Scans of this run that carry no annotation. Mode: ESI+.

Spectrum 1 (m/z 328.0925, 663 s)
++++ (>70%): 282.087
+++ (30-70%): 177.056	178.087	310.082
+ (<10%): 86.097	264.077	268.099	284.122	297.078	300.095

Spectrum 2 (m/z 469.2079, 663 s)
++++ (>70%): 294.161
++ (10-30%): 227.082	310.118
+ (<10%): 70.066	72.081	86.098	120.082	180.104	197.060	409.915

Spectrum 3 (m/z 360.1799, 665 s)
++++ (>70%): 70.066	256.097	263.140
+++ (30-70%): 81.034	86.097	105.070	109.029	221.244	300.124	342.134

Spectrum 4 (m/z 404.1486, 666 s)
++++ (>70%): 404.153
++ (10-30%): 291.132
+ (<10%): 81.034	86.097	197.133	294.117	316.157	351.088	358.165	363.172

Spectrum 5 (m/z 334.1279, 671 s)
++++ (>70%): 288.160
++ (10-30%): 220.098	232.098
+ (<10%): 149.097	177.091	178.123	187.063	219.090	246.114	289.164

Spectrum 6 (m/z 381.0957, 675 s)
++++ (>70%): 114.128	321.074	362.270
+++ (30-70%): 70.066	72.081	76.935	86.097	100.113	293.083	363.092

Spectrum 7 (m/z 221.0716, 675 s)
++++ (>70%): 204.066
+ (<10%): 81.034	97.992	161.109	174.985	175.076	178.087	179.119	198.001	205.070

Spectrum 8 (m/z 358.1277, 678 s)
++++ (>70%): 185.061	227.082	299.050	340.217
+++ (30-70%): 109.065	161.133	200.107	211.075	213.055	312.124

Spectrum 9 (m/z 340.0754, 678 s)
++++ (>70%): 187.087
++ (10-30%): 257.056	294.114
+ (<10%): 166.050	208.097	229.062	237.035	299.051	317.061	322.274

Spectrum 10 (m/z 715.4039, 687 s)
++++ (>70%): 267.069
+++ (30-70%): 245.048	349.147	367.157
++ (10-30%): 285.079
+ (<10%): 70.066	227.038	308.095	385.175	657.425

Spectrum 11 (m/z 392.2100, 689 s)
++++ (>70%): 351.186
+++ (30-70%): 96.045	333.174	369.196
++ (10-30%): 241.112	392.208
+ (<10%): 81.034	161.060	260.168	351.146

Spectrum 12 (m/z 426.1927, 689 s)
++++ (>70%): 267.069
+++ (30-70%): 285.079
++ (10-30%): 245.047	329.149	349.146	367.158
+ (<10%): 229.052	257.084	280.078	308.095

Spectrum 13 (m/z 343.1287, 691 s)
++++ (>70%): 283.109
++ (10-30%): 137.060	228.102	241.098	269.106
+ (<10%): 178.088	255.111	276.119	325.117	325.156

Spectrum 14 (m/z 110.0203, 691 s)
++++ (>70%): 78.000	87.005
++ (10-30%): 82.066	88.005
+ (<10%): 68.995	72.938	79.019	88.024

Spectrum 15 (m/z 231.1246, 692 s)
++++ (>70%): 72.082	133.102	147.117	161.133	189.055	203.071	214.106
+++ (30-70%): 86.097	111.044	161.059

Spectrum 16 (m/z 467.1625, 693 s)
++++ (>70%): 369.195
++ (10-30%): 387.206
+ (<10%): 86.097	269.108	313.276	333.174	351.184	369.145	410.224	449.121

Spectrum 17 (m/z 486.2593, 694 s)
++++ (>70%): 327.171
+ (<10%): 86.097	265.075	272.166	325.136	327.131	351.139	383.043	387.194	436.751

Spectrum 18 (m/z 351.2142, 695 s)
++++ (>70%): 306.151	351.216
+ (<10%): 55.055	83.086	134.061	172.112	176.108	227.083	255.077	333.174

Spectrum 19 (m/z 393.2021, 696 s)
++++ (>70%): 116.071	182.081	232.134	250.155
+++ (30-70%): 72.081	96.045	136.076	165.055	234.150	352.189

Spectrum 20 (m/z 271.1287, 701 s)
++++ (>70%): 226.124
++ (10-30%): 151.087	183.100	214.123	229.135	243.121	244.134	253.087	254.080	254.121

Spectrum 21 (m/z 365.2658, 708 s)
++++ (>70%): 365.267
+ (<10%): 72.081	81.034	138.055	280.073	319.102	319.145	323.092	347.097	347.142

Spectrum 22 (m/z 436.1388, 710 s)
++++ (>70%): 436.136
+++ (30-70%): 70.066	199.169	215.070	244.095	285.031	350.107	418.256

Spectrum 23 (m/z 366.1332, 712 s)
++++ (>70%): 138.055	190.122	348.219
+++ (30-70%): 71.086	72.082	90.056	191.127	196.875	348.127	348.290

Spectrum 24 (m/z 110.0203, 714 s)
++++ (>70%): 78.000	87.005
+ (<10%): 68.994	79.000	82.066	88.005

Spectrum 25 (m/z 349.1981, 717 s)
++++ (>70%): 349.197
+++ (30-70%): 303.178
++ (10-30%): 303.115
+ (<10%): 81.034	206.118	213.069	247.118	252.119	271.145	282.115

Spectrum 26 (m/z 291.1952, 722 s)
++++ (>70%): 69.071	81.071	95.086	109.102
+++ (30-70%): 83.086	107.086	121.102	123.117	137.133	273.186

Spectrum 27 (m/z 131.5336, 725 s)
++++ (>70%): 86.097
++ (10-30%): 88.005
+ (<10%): 69.070	79.000	79.019	84.045	85.048	88.024	89.003	97.010

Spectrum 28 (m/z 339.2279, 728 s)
++++ (>70%): 227.082
+++ (30-70%): 180.139
++ (10-30%): 197.060	199.087	209.072	241.134	294.161
+ (<10%): 169.065	227.118	240.126

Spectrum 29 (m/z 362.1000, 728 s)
++++ (>70%): 300.291
+++ (30-70%): 256.264
+ (<10%): 211.985	249.129	280.088	344.316	362.100

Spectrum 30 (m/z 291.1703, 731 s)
++++ (>70%): 291.170
+++ (30-70%): 95.086	148.112	164.107	176.108	273.187
++ (10-30%): 69.071	81.071	156.139	246.150

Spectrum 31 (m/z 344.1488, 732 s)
++++ (>70%): 240.233	298.164
+++ (30-70%): 241.237	256.097
++ (10-30%): 228.103	280.087	300.181
+ (<10%): 166.021	297.161	298.102

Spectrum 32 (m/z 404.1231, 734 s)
++++ (>70%): 257.056
+++ (30-70%): 358.118
++ (10-30%): 229.061	386.271
+ (<10%): 120.081	239.046	261.160	328.012	368.261	386.106

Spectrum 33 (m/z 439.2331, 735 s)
++++ (>70%): 280.145
+++ (30-70%): 294.161
++ (10-30%): 177.055	227.082	326.137
+ (<10%): 209.072	245.131	272.166	340.154	379.250

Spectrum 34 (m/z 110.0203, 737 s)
++++ (>70%): 78.000	87.005
++ (10-30%): 88.005
+ (<10%): 68.994	79.000	82.066

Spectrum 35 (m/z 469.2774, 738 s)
++++ (>70%): 469.279
+++ (30-70%): 409.259
++ (10-30%): 155.010	309.167
+ (<10%): 127.162	306.128	314.995

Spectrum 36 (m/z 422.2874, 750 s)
++++ (>70%): 422.293
+++ (30-70%): 229.099
++ (10-30%): 155.011
+ (<10%): 83.087	122.941	218.082	268.134	339.324	357.302

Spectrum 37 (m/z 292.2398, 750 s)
++++ (>70%): 265.098
++ (10-30%): 247.087	275.082	292.237
+ (<10%): 163.076	185.071	186.057	214.086	256.097	275.202

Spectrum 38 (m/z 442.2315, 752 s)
++++ (>70%): 442.233
+++ (30-70%): 345.179
++ (10-30%): 299.174
+ (<10%): 86.097	138.053	232.095	310.107	329.149	345.224	396.188

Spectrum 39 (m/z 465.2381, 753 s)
++++ (>70%): 256.170	272.165
+++ (30-70%): 306.150
++ (10-30%): 208.207
+ (<10%): 95.086	126.022	222.242	340.275	373.153	405.180

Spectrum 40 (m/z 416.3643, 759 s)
++++ (>70%): 151.076	416.367
+++ (30-70%): 150.068	191.107
++ (10-30%): 152.084	370.183
+ (<10%): 164.084	189.055	251.132	252.139

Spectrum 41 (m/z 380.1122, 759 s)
++++ (>70%): 344.092	362.102
+ (<10%): 69.071	149.060	189.054	200.106	215.029	215.117	320.261	345.096

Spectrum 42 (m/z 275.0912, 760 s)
++++ (>70%): 257.081	275.091
++ (10-30%): 69.071	95.086	105.071	119.086	133.102	147.117	163.076	257.191

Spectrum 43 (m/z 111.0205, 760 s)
++++ (>70%): 88.005
+++ (30-70%): 79.000
+ (<10%): 56.966	78.000	79.019	87.005	89.003	91.007	97.010	100.012

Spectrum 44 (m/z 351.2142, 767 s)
++++ (>70%): 334.108
+++ (30-70%): 291.077	310.143	323.104	351.216
++ (10-30%): 247.087	263.082	306.114
+ (<10%): 292.099	305.092

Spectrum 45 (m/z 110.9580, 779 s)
++++ (>70%): 88.005
+++ (30-70%): 79.000
+ (<10%): 78.000	79.998	87.005	89.003	91.007	97.010	100.012

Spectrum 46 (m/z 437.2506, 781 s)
++++ (>70%): 437.253
++ (10-30%): 377.230
+ (<10%): 96.110	145.051	244.135	312.108	335.219

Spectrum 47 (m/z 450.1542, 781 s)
++++ (>70%): 450.154
+++ (30-70%): 338.104	389.128	432.143
++ (10-30%): 242.081	366.097
+ (<10%): 153.098	155.012	336.085	414.134

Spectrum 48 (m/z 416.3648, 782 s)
++++ (>70%): 151.076	416.367
+++ (30-70%): 150.068	191.107
++ (10-30%): 152.084
+ (<10%): 164.084	177.092	271.145	370.181	373.312

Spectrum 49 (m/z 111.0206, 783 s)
++++ (>70%): 88.005
+++ (30-70%): 79.000
++ (10-30%): 97.010
+ (<10%): 78.000	79.998	87.005	89.002	91.007	100.012

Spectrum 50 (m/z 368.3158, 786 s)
++++ (>70%): 368.315
+++ (30-70%): 95.086	109.102	114.092	130.087	135.117	147.117	161.133
++ (10-30%): 81.071	350.306

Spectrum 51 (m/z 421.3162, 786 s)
++++ (>70%): 376.261
++ (10-30%): 155.011
+ (<10%): 57.071	71.086	81.070	85.102	95.086	110.072	156.077	361.235

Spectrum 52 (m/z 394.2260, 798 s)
++++ (>70%): 353.201
+++ (30-70%): 110.061	371.212
++ (10-30%): 241.112	394.225
+ (<10%): 223.101	259.122	264.129	316.228	353.252

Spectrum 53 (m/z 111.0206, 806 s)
++++ (>70%): 88.005
+++ (30-70%): 79.000
+ (<10%): 69.995	77.999	79.997	87.005	89.002	91.007	93.003	97.010

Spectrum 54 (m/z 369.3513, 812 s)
++++ (>70%): 369.356
+++ (30-70%): 95.086	109.102	135.117	147.117	161.133
++ (10-30%): 81.071	83.086	149.133	175.149

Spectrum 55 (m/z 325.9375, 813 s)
++++ (>70%): 280.145
++ (10-30%): 212.083
+ (<10%): 62.061	69.071	185.072	213.067	243.885	261.896	262.134

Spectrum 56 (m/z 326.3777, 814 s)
++++ (>70%): 280.145
+++ (30-70%): 326.379
++ (10-30%): 212.083	213.066	281.147
+ (<10%): 62.061	69.071	185.072	243.886	261.895

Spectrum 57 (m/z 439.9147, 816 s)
++++ (>70%): 340.322
++ (10-30%): 62.061	283.264	300.291
+ (<10%): 85.065	102.092	123.117	184.170	384.350

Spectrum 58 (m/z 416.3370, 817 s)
++++ (>70%): 151.076	257.174
+++ (30-70%): 191.107	256.170
++ (10-30%): 150.068	152.084
+ (<10%): 158.082	164.084	370.332	373.310

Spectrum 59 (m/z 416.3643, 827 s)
++++ (>70%): 151.076	416.367
+++ (30-70%): 191.107
++ (10-30%): 150.068	152.084
+ (<10%): 164.084	177.092	205.123	373.313

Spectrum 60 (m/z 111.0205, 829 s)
++++ (>70%): 88.005
+++ (30-70%): 79.000
+ (<10%): 55.055	77.999	79.998	87.005	89.003	91.007	97.010	100.012

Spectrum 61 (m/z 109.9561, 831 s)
++++ (>70%): 88.005
+++ (30-70%): 79.000
+ (<10%): 78.000	87.005	89.003	91.007	97.010	100.012

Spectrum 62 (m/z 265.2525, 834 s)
++++ (>70%): 265.249
+++ (30-70%): 69.071	81.071	83.086	95.086	97.102	109.102	121.102	135.117	247.243

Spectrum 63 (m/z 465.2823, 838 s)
++++ (>70%): 405.263	465.282
+++ (30-70%): 208.206
+ (<10%): 57.071	81.071	95.086	126.023	221.763	226.218	317.211

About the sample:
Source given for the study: cereal vinegar sediment (food)
Mass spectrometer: Q Exactive HF-X
Method: positive mode, HSS T3, Q Exactive HF-X
Material: cereal vinegar sediment
Extract: 80% methanol
Project: LC-MS raw data for cereal vinegar sediments
Accession: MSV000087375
